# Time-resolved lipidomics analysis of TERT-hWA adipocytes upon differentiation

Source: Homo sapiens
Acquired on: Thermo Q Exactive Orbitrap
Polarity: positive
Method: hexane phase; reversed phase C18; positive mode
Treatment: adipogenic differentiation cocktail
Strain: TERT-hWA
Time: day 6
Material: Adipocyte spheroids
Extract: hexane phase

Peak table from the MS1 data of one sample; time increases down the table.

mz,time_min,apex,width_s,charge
372.1365,21.43,6.0e4,92,-
272.2225,21.43,5.3e4,62,-
881.8280,21.47,6.3e4,24,-
295.2121,21.47,5.1e4,40,-
316.2121,21.47,4.7e4,21,-
959.8055,21.51,1.8e5,37,1
934.8800,21.56,2.3e5,19,1
920.8650,21.56,1.3e5,21,1
366.2643,21.56,8.4e4,286,-
893.8347,21.56,7.1e4,27,-
980.8635,21.60,7.1e4,43,1
855.8290,21.60,6.1e4,11,-
964.7869,21.60,4.7e4,32,-
384.3475,21.60,4.6e4,21,-
921.7899,21.65,2.3e5,24,1
434.7809,21.65,5.3e4,70,-
594.6027,21.65,4.9e4,57,-
949.7644,21.69,8.3e4,30,1
942.8499,21.74,7.4e4,24,-
271.1891,21.74,4.9e4,13,-
429.3198,21.74,4.8e4,33,-
355.2818,21.74,4.8e4,21,-
322.2231,21.74,4.4e4,16,-
257.1362,21.78,1.1e5,551,-
736.5442,21.78,4.9e4,35,-
267.2319,21.78,4.6e4,21,-
310.9134,21.83,5.5e4,95,-
308.2073,21.83,4.4e4,35,-
911.7486,21.87,1.2e5,24,1
253.1424,21.87,5.4e4,35,-
974.8150,21.87,5.2e4,27,-
295.1522,21.87,4.3e4,24,-
337.2355,21.92,5.2e4,43,-
709.5168,21.92,4.6e4,32,-
309.2041,21.96,1.8e5,103,-
262.1654,21.96,5.6e4,95,-
317.1153,22.01,1.4e5,103,-
843.7432,22.01,8.3e4,33,-
252.1809,22.01,5.7e4,102,-
329.1580,22.01,5.2e4,22,-
